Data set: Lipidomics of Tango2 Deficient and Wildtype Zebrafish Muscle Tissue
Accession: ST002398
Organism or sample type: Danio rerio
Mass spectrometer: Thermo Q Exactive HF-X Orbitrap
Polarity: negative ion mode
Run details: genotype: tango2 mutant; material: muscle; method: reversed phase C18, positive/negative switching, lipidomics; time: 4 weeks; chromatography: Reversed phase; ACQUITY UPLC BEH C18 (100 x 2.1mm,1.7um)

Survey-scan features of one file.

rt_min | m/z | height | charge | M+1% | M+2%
8.29 | 283.001 | 1.5e5 | - | - | -
8.31 | 792.472 | 4.4e5 | - | - | -
8.31 | 358.994 | 2.8e5 | - | - | -
8.31 | 356.998 | 2.1e5 | - | - | -
8.31 | 425.004 | 2.0e5 | - | - | -
8.34 | 938.595 | 7.1e5 | - | - | -
8.34 | 245.080 | 4.4e5 | - | - | -
8.34 | 861.626 | 3.0e5 | - | - | -
8.34 | 264.991 | 2.2e5 | - | - | -
8.36 | 939.553 | 1.2e6 | 1 | 70 | -
8.36 | 563.506 | 9.4e5 | - | - | -
8.36 | 581.517 | 3.8e5 | - | - | -
8.36 | 819.502 | 3.7e5 | - | - | -
8.36 | 834.531 | 3.1e5 | - | - | -
8.36 | 1757.068 | 2.9e5 | - | - | -
8.36 | 417.033 | 1.8e5 | - | - | -
8.36 | 331.000 | 1.5e5 | - | - | -
8.38 | 990.552 | 1.2e6 | 1 | 62 | -
8.38 | 791.469 | 7.8e5 | - | - | -
8.38 | 1801.131 | 7.1e5 | - | - | -
8.38 | 355.322 | 5.9e5 | - | - | -
8.38 | 863.494 | 5.5e5 | - | - | -
8.38 | 1109.499 | 4.3e5 | - | - | -
8.38 | 890.557 | 4.1e5 | - | - | -
8.38 | 884.508 | 4.0e5 | - | - | -
8.38 | 1666.963 | 2.8e5 | - | - | -
8.38 | 481.009 | 2.7e5 | - | - | -
8.38 | 298.993 | 2.4e5 | - | - | -
8.40 | 712.495 | 8.2e5 | 1 | 49 | -
8.40 | 618.479 | 7.1e5 | - | - | -
8.40 | 974.578 | 5.5e5 | - | - | -
8.40 | 431.012 | 3.0e5 | - | - | -
8.43 | 862.626 | 9.2e5 | 1 | 29 | -
8.43 | 900.483 | 6.7e5 | - | - | -
8.43 | 974.526 | 3.0e5 | - | - | -
8.43 | 817.504 | 2.8e5 | - | - | -
8.45 | 579.053 | 5.7e5 | - | - | -
8.45 | 861.055 | 3.5e5 | - | - | -
8.47 | 852.486 | 5.0e5 | - | - | -
8.47 | 565.521 | 4.9e5 | - | - | -
8.47 | 736.589 | 3.0e5 | - | - | -
8.47 | 204.940 | 2.2e5 | - | - | -
8.49 | 810.534 | 8.2e5 | 1 | 50 | -
8.49 | 865.545 | 6.9e5 | - | - | -
8.49 | 842.538 | 5.4e5 | - | - | -
8.49 | 668.322 | 5.2e5 | - | - | -
8.49 | 745.484 | 4.4e5 | - | - | -
8.49 | 840.517 | 3.6e5 | - | - | -
8.49 | 539.789 | 3.5e5 | - | - | -
8.49 | 774.517 | 2.7e5 | - | - | -
8.49 | 228.969 | 2.6e5 | - | - | -
8.52 | 874.563 | 1.2e6 | - | - | -
8.52 | 814.543 | 5.9e5 | - | - | -
8.52 | 916.539 | 4.9e5 | - | - | -
8.52 | 341.004 | 3.8e5 | - | - | -
8.52 | 535.794 | 3.1e5 | - | - | -
8.52 | 560.042 | 2.6e5 | - | - | -
8.54 | 846.083 | 3.6e5 | - | - | -
8.54 | 247.000 | 2.4e5 | - | - | -
8.54 | 582.519 | 1.7e5 | - | - | -
8.56 | 1638.060 | 9.1e5 | 1 | 157 | 95
8.56 | 347.012 | 5.1e5 | - | - | -
8.56 | 1589.049 | 4.6e5 | - | - | -
8.56 | 823.078 | 4.0e5 | - | - | -
8.58 | 579.537 | 5.7e5 | - | - | -
8.58 | 229.009 | 5.5e5 | - | - | -
8.58 | 949.498 | 4.7e5 | - | - | -
8.58 | 564.509 | 4.3e5 | - | - | -
8.58 | 296.997 | 3.0e5 | - | - | -
8.58 | 332.997 | 2.8e5 | - | - | -
8.58 | 323.013 | 2.5e5 | - | - | -
8.61 | 980.442 | 9.4e5 | 1 | 54 | 74
8.61 | 970.486 | 7.6e5 | - | - | -
8.61 | 876.497 | 7.1e5 | - | - | -
8.61 | 934.438 | 7.1e5 | 1 | 80 | -
8.61 | 681.047 | 6.1e5 | - | - | -
8.61 | 301.675 | 5.0e5 | - | - | -
8.61 | 948.493 | 4.6e5 | - | - | -
8.61 | 621.548 | 4.4e5 | 1 | 52 | -
8.61 | 474.287 | 3.4e5 | - | - | -
8.61 | 813.073 | 3.3e5 | - | - | -
8.61 | 401.022 | 2.4e5 | - | - | -
8.63 | 979.439 | 8.8e5 | - | - | -
8.63 | 218.923 | 8.3e5 | - | - | -
8.63 | 1676.037 | 6.7e5 | - | - | -
8.63 | 964.470 | 6.5e5 | 1 | 52 | -
8.63 | 327.233 | 6.3e5 | - | - | -
8.63 | 581.054 | 6.2e5 | - | - | -
8.63 | 595.532 | 5.6e5 | - | - | -
8.63 | 1765.955 | 4.7e5 | - | - | -
8.63 | 301.667 | 4.7e5 | - | - | -
8.63 | 918.476 | 4.6e5 | - | - | -
8.63 | 762.602 | 4.1e5 | - | - | -
8.63 | 591.538 | 4.0e5 | - | - | -
8.63 | 1089.434 | 3.9e5 | 1 | 98 | -
8.63 | 846.590 | 3.9e5 | - | - | -
8.63 | 725.644 | 3.8e5 | - | - | -
8.63 | 521.023 | 3.4e5 | - | - | -
8.63 | 524.280 | 3.1e5 | - | - | -
8.63 | 501.016 | 3.0e5 | - | - | -
8.63 | 228.990 | 2.6e5 | - | - | -
8.65 | 849.625 | 6.7e5 | 1 | 52 | -
8.65 | 1688.075 | 5.5e5 | 1 | 113 | -
8.65 | 806.538 | 5.3e5 | - | - | -
8.65 | 1612.043 | 4.7e5 | 1 | 136 | -
8.65 | 661.581 | 4.6e5 | - | - | -
8.65 | 405.016 | 3.3e5 | - | - | -
8.65 | 461.003 | 3.2e5 | - | - | -
8.65 | 679.592 | 2.7e5 | - | - | -
8.65 | 272.996 | 2.0e5 | - | - | -
8.67 | 893.536 | 2.7e5 | - | - | -
8.67 | 242.987 | 2.4e5 | - | - | -
8.70 | 814.514 | 1.1e6 | - | - | -
8.70 | 841.537 | 9.1e5 | 1 | 35 | -
8.70 | 721.484 | 7.7e5 | 1 | 55 | -
8.70 | 862.585 | 6.9e5 | - | - | -
8.70 | 816.518 | 4.6e5 | - | - | -
8.70 | 460.156 | 4.6e5 | - | - | -
8.70 | 1604.090 | 4.5e5 | - | - | -
8.70 | 609.548 | 3.4e5 | - | - | -
8.70 | 1628.088 | 3.0e5 | - | - | -
8.72 | 863.528 | 1.2e6 | - | - | -
8.72 | 332.113 | 2.6e5 | - | - | -
8.74 | 860.546 | 7.5e5 | 1 | 75 | -
8.74 | 856.552 | 6.3e5 | - | - | -
8.74 | 767.489 | 5.6e5 | - | - | -
8.74 | 844.575 | 3.9e5 | - | - | -
8.74 | 337.206 | 2.5e5 | - | - | -
8.74 | 451.002 | 1.8e5 | - | - | -
8.76 | 710.479 | 1.0e6 | 1 | 40 | -
8.76 | 838.087 | 3.3e5 | - | - | -
8.76 | 259.816 | 2.6e5 | - | - | -
8.76 | 226.971 | 2.4e5 | - | - | -
8.79 | 750.510 | 9.6e5 | 1 | 39 | -
8.79 | 218.932 | 4.7e5 | - | - | -
8.79 | 828.482 | 3.6e5 | - | - | -
8.79 | 365.004 | 2.2e5 | - | - | -
8.81 | 521.495 | 1.2e6 | 1 | 43 | -
8.81 | 836.554 | 1.1e6 | - | - | -
8.81 | 494.107 | 3.9e5 | - | - | -
8.81 | 473.005 | 2.1e5 | - | - | -
8.81 | 206.973 | 2.0e5 | - | - | -
8.83 | 782.538 | 6.7e5 | 1 | 48 | -
8.85 | 722.502 | 1.1e6 | 1 | 50 | -
8.85 | 863.598 | 4.9e5 | - | - | -
8.85 | 662.479 | 4.5e5 | - | - | -
8.85 | 526.450 | 3.5e5 | - | - | -
8.85 | 324.991 | 3.0e5 | - | - | -
8.85 | 861.600 | 2.5e5 | - | - | -
8.87 | 1704.130 | 1.1e6 | 1 | 97 | 52
8.87 | 591.538 | 5.4e5 | - | - | -
8.87 | 888.065 | 5.4e5 | - | - | -
8.87 | 1365.980 | 5.3e5 | - | - | -
8.87 | 1061.499 | 5.2e5 | 1 | 90 | -
8.87 | 248.996 | 3.2e5 | - | - | -
8.87 | 501.017 | 3.0e5 | - | - | -
8.90 | 942.552 | 1.1e6 | 1 | 70 | -
8.90 | 734.479 | 8.7e5 | 1 | 66 | -
8.90 | 1654.113 | 6.8e5 | 1 | 116 | -
8.90 | 1666.091 | 6.8e5 | - | - | -
8.90 | 1628.093 | 6.2e5 | 1 | 125 | 86
8.90 | 1640.073 | 5.1e5 | 1 | 138 | -
8.90 | 988.543 | 4.6e5 | - | - | -
8.90 | 431.013 | 3.8e5 | - | - | -
8.90 | 367.035 | 3.2e5 | - | - | -
8.90 | 663.596 | 3.2e5 | - | - | -
8.92 | 726.509 | 1.3e6 | 1 | 53 | -
8.92 | 688.494 | 6.3e5 | - | - | -
8.92 | 689.499 | 4.7e5 | - | - | -
8.92 | 1590.059 | 4.6e5 | 1 | 68 | -
8.92 | 661.580 | 3.2e5 | - | - | -
8.92 | 435.008 | 2.9e5 | - | - | -
8.94 | 551.506 | 1.2e6 | 1 | 42 | -
8.94 | 748.518 | 1.0e6 | 1 | 59 | -
8.94 | 854.558 | 7.8e5 | - | - | -
8.94 | 828.580 | 3.1e5 | - | - | -
8.94 | 369.338 | 3.0e5 | - | - | -
8.94 | 823.077 | 2.8e5 | - | - | -
8.96 | 904.575 | 8.9e5 | 1 | 57 | -
8.96 | 635.565 | 6.1e5 | - | - | -
8.96 | 1617.082 | 5.9e5 | 1 | 68 | -
8.96 | 828.524 | 5.2e5 | 1 | 79 | -
8.96 | 863.615 | 4.2e5 | - | - | -
8.96 | 216.989 | 2.9e5 | - | - | -
8.99 | 820.553 | 9.1e5 | 1 | 55 | -
8.99 | 890.577 | 9.0e5 | - | - | -
8.99 | 301.673 | 5.0e5 | - | - | -
8.99 | 760.530 | 3.4e5 | - | - | -
8.99 | 906.531 | 3.2e5 | - | - | -
8.99 | 374.245 | 2.8e5 | - | - | -
9.01 | 804.557 | 1.1e6 | 1 | 52 | -
9.01 | 892.578 | 4.9e5 | - | - | -
9.01 | 539.789 | 3.4e5 | - | - | -
9.01 | 420.991 | 2.6e5 | - | - | -
9.03 | 992.567 | 5.4e5 | - | - | -
9.03 | 941.570 | 5.0e5 | - | - | -
9.03 | 698.480 | 4.7e5 | 1 | 55 | -
9.03 | 832.556 | 3.1e5 | - | - | -
9.03 | 492.110 | 3.0e5 | - | - | -
9.03 | 259.816 | 2.6e5 | - | - | -
9.03 | 794.075 | 2.5e5 | - | - | -
9.03 | 718.485 | 1.7e5 | - | - | -
9.05 | 862.614 | 1.1e6 | - | - | -
9.05 | 914.551 | 7.1e5 | 1 | 54 | -
9.05 | 255.823 | 6.2e5 | - | - | -
9.05 | 206.973 | 2.7e5 | - | - | -
9.05 | 299.919 | 2.2e5 | - | - | -
9.05 | 399.007 | 1.6e5 | - | - | -
9.08 | 699.620 | 3.7e5 | - | - | -
9.08 | 361.010 | 2.8e5 | - | - | -
9.10 | 880.573 | 5.5e5 | 1 | 46 | -
9.10 | 804.522 | 5.4e5 | - | - | -
9.10 | 826.517 | 3.2e5 | - | - | -
9.10 | 846.083 | 3.0e5 | - | - | -
9.10 | 405.016 | 2.4e5 | - | - | -
9.10 | 683.610 | 2.3e5 | - | - | -
9.12 | 844.471 | 7.6e5 | 1 | 65 | -
9.12 | 819.521 | 7.5e5 | - | - | -
9.12 | 839.524 | 6.1e5 | - | - | -
9.12 | 871.488 | 6.1e5 | - | - | -
9.12 | 843.596 | 4.7e5 | 1 | 80 | -
9.12 | 1574.024 | 4.0e5 | 1 | 119 | -
9.12 | 245.080 | 4.0e5 | - | - | -
9.12 | 309.174 | 3.4e5 | - | - | -
9.12 | 861.616 | 2.6e5 | - | - | -
9.12 | 401.005 | 2.1e5 | - | - | -
9.12 | 830.539 | 1.9e5 | - | - | -
9.14 | 607.569 | 9.4e5 | 1 | 52 | -
9.14 | 973.443 | 7.6e5 | 1 | 59 | -
9.14 | 1593.080 | 6.1e5 | - | - | -
9.14 | 1578.060 | 5.1e5 | 1 | 108 | -
9.14 | 439.416 | 3.2e5 | - | - | -
9.14 | 550.530 | 2.7e5 | - | - | -
9.14 | 440.997 | 2.5e5 | - | - | -
9.14 | 254.986 | 2.1e5 | - | - | -
9.14 | 337.010 | 1.8e5 | - | - | -
9.19 | 868.573 | 1.2e6 | 1 | 54 | -
9.19 | 1566.062 | 7.4e5 | 1 | 95 | 56
9.19 | 804.482 | 6.9e5 | - | - | -
9.19 | 1542.058 | 6.1e5 | 1 | 95 | -
9.19 | 845.522 | 5.7e5 | 1 | 68 | -
9.19 | 715.614 | 3.4e5 | - | - | -
9.19 | 560.042 | 3.0e5 | - | - | -
9.19 | 780.482 | 2.7e5 | - | - | -
9.21 | 744.499 | 1.1e6 | - | - | -
9.21 | 1516.044 | 8.7e5 | 1 | 106 | -
9.21 | 207.139 | 5.9e5 | - | - | -
9.21 | 841.582 | 5.0e5 | - | - | -
9.21 | 780.557 | 4.7e5 | - | - | -
9.21 | 817.523 | 3.8e5 | - | - | -
9.21 | 264.991 | 3.7e5 | - | - | -
9.21 | 298.994 | 1.8e5 | - | - | -
9.23 | 748.533 | 1.2e6 | 1 | 62 | -
9.23 | 1663.082 | 8.4e5 | 1 | 74 | -
9.23 | 747.499 | 7.5e5 | - | - | -
9.23 | 301.688 | 6.6e5 | - | - | -
9.23 | 876.512 | 3.9e5 | - | - | -
9.26 | 1642.093 | 1.2e6 | 1 | 82 | 42
9.26 | 867.553 | 6.7e5 | - | - | -
9.26 | 910.558 | 5.3e5 | - | - | -
9.26 | 1621.090 | 4.7e5 | - | - | -
9.28 | 697.532 | 1.3e6 | - | - | -
9.28 | 757.554 | 1.2e6 | - | - | -
9.28 | 709.648 | 8.9e5 | - | - | -
9.28 | 904.514 | 7.8e5 | 1 | 67 | -
9.28 | 1592.079 | 6.6e5 | - | - | -
9.28 | 747.613 | 6.5e5 | - | - | -
9.28 | 699.621 | 5.9e5 | - | - | -
9.28 | 888.540 | 5.4e5 | - | - | -
9.28 | 1011.482 | 4.9e5 | - | - | -
9.28 | 1024.467 | 4.7e5 | - | - | -
9.28 | 1597.088 | 4.4e5 | - | - | -
9.28 | 683.611 | 4.2e5 | - | - | -
9.28 | 301.218 | 4.0e5 | - | - | -
9.28 | 451.019 | 3.1e5 | - | - | -
9.28 | 358.995 | 1.9e5 | - | - | -
9.30 | 1657.131 | 5.5e5 | - | - | -
9.30 | 796.554 | 5.4e5 | - | - | -
9.30 | 565.521 | 4.3e5 | - | - | -
9.30 | 736.589 | 3.6e5 | - | - | -
9.30 | 434.027 | 3.1e5 | - | - | -
9.32 | 719.489 | 8.1e5 | - | - | -
9.32 | 1581.098 | 5.9e5 | - | - | -
9.32 | 589.559 | 3.9e5 | - | - | -
9.35 | 718.484 | 1.1e6 | - | - | -
9.35 | 725.643 | 5.5e5 | - | - | -
9.35 | 769.507 | 4.5e5 | - | - | -
9.35 | 540.037 | 2.7e5 | - | - | -
9.37 | 676.495 | 1.1e6 | - | - | -
9.37 | 744.500 | 8.9e5 | - | - | -
9.37 | 1650.109 | 6.0e5 | 1 | 100 | -
9.37 | 686.479 | 4.6e5 | - | - | -
9.37 | 835.527 | 4.4e5 | - | - | -
9.37 | 501.016 | 3.2e5 | - | - | -
9.37 | 637.579 | 2.2e5 | - | - | -
9.39 | 605.554 | 1.1e6 | 1 | 52 | -
9.39 | 697.484 | 1.1e6 | 1 | 57 | -
9.39 | 1573.087 | 8.4e5 | 1 | 74 | -
9.39 | 1599.103 | 8.0e5 | 1 | 68 | -
9.39 | 277.218 | 5.9e5 | - | - | -
9.39 | 987.483 | 5.0e5 | - | - | -
9.39 | 695.468 | 4.6e5 | - | - | -
9.39 | 1530.067 | 4.2e5 | - | - | -
9.39 | 1625.105 | 4.2e5 | - | - | -
9.39 | 941.545 | 3.8e5 | - | - | -
9.39 | 405.016 | 3.3e5 | - | - | -
9.39 | 823.076 | 3.0e5 | - | - | -
9.41 | 702.511 | 1.2e6 | 1 | 43 | -
9.41 | 868.538 | 1.1e6 | 1 | 49 | -
9.41 | 903.598 | 8.5e5 | - | - | -
9.41 | 741.472 | 5.4e5 | - | - | -
9.41 | 236.996 | 5.0e5 | - | - | -
9.41 | 860.586 | 5.0e5 | - | - | -
9.41 | 432.124 | 4.2e5 | - | - | -
9.41 | 768.491 | 3.4e5 | - | - | -
9.44 | 894.547 | 1.2e6 | - | - | -
9.44 | 830.538 | 1.2e6 | 1 | 57 | -
9.44 | 623.564 | 7.7e5 | - | - | -
9.44 | 1641.092 | 6.1e5 | - | - | -
9.44 | 1013.499 | 5.8e5 | - | - | -
9.44 | 281.249 | 3.8e5 | - | - | -
9.44 | 726.644 | 3.6e5 | - | - | -
9.44 | 722.590 | 3.4e5 | - | - | -
9.46 | 952.611 | 1.2e6 | 1 | 83 | -
9.46 | 1598.097 | 6.9e5 | - | - | -
9.46 | 940.543 | 4.7e5 | - | - | -
9.46 | 921.556 | 3.0e5 | - | - | -
9.48 | 1665.102 | 7.8e5 | 1 | 90 | -
9.48 | 830.499 | 6.6e5 | - | - | -
9.48 | 367.018 | 4.0e5 | - | - | -
9.48 | 608.573 | 3.7e5 | - | - | -
9.50 | 621.585 | 8.1e5 | - | - | -
9.50 | 804.483 | 6.2e5 | - | - | -
9.52 | 1594.100 | 1.2e6 | - | - | -
9.52 | 1542.059 | 1.0e6 | 1 | 89 | -
9.52 | 1689.099 | 6.7e5 | - | - | -
9.52 | 832.515 | 4.0e5 | - | - | -
9.55 | 1751.163 | 1.3e6 | - | - | -
9.55 | 862.618 | 1.2e6 | - | - | -
9.55 | 216.983 | 6.1e5 | - | - | -
9.57 | 1607.113 | 9.7e5 | - | - | -
9.57 | 807.541 | 9.0e5 | - | - | -
9.57 | 223.029 | 6.7e5 | - | - | -
9.57 | 1623.112 | 5.0e5 | - | - | -
9.59 | 1646.105 | 1.2e6 | 1 | 134 | 94
9.59 | 1644.119 | 7.9e5 | 1 | 144 | -
9.59 | 488.187 | 5.6e5 | - | - | -
9.59 | 1699.133 | 5.4e5 | 1 | 92 | -
9.59 | 255.233 | 4.5e5 | - | - | -
9.59 | 719.468 | 4.2e5 | - | - | -
9.59 | 461.004 | 3.6e5 | - | - | -
9.61 | 1037.497 | 1.2e6 | 1 | 55 | -
9.61 | 1595.101 | 1.0e6 | - | - | -
9.61 | 1724.116 | 9.6e5 | 1 | 87 | -
9.61 | 703.542 | 8.6e5 | - | - | -
9.61 | 763.564 | 8.1e5 | - | - | -
9.61 | 1597.108 | 7.1e5 | - | - | -
9.61 | 902.529 | 5.0e5 | - | - | -
9.63 | 893.569 | 1.2e6 | - | - | -
9.63 | 637.579 | 1.1e6 | - | - | -
9.63 | 1620.119 | 1.0e6 | 1 | 78 | 56
9.63 | 620.572 | 9.0e5 | - | - | -
9.63 | 1672.128 | 7.3e5 | 1 | 135 | -
9.63 | 964.540 | 7.1e5 | 1 | 81 | -
9.63 | 699.619 | 7.0e5 | - | - | -
9.63 | 565.522 | 4.9e5 | - | - | -
9.63 | 717.611 | 4.1e5 | - | - | -
9.63 | 370.994 | 3.5e5 | - | - | -
9.66 | 293.180 | 1.2e6 | - | - | -
9.66 | 486.281 | 1.1e6 | - | - | -
9.66 | 897.553 | 1.0e6 | - | - | -
9.66 | 677.611 | 8.9e5 | - | - | -
9.66 | 715.615 | 8.1e5 | - | - | -
9.66 | 309.174 | 7.6e5 | - | - | -
9.66 | 663.596 | 7.1e5 | - | - | -
9.66 | 311.169 | 5.7e5 | - | - | -
9.66 | 693.606 | 5.4e5 | - | - | -
9.66 | 705.642 | 5.3e5 | - | - | -
9.66 | 277.218 | 5.3e5 | - | - | -
9.66 | 397.227 | 5.0e5 | - | - | -
9.66 | 507.479 | 4.9e5 | - | - | -
9.66 | 834.524 | 4.1e5 | - | - | -
9.68 | 353.201 | 9.5e5 | - | - | -
9.68 | 848.541 | 5.6e5 | - | - | -
9.68 | 879.506 | 5.3e5 | - | - | -
9.68 | 339.200 | 4.3e5 | - | - | -
9.70 | 1573.122 | 1.0e6 | - | - | -
9.72 | 779.594 | 1.2e6 | 1 | 51 | -
9.72 | 1510.108 | 8.9e5 | - | - | -
9.72 | 829.438 | 7.9e5 | - | - | -
9.72 | 839.469 | 6.8e5 | - | - | -
9.72 | 201.802 | 5.4e5 | - | - | -
9.72 | 219.846 | 4.7e5 | - | - | -
9.72 | 288.293 | 3.9e5 | - | - | -
9.72 | 740.912 | 3.8e5 | - | - | -
9.74 | 301.675 | 5.5e5 | - | - | -
9.77 | 862.591 | 1.1e6 | - | - | -
9.77 | 1530.078 | 1.1e6 | - | - | -
9.77 | 581.054 | 6.7e5 | - | - | -
9.77 | 1557.088 | 4.7e5 | - | - | -
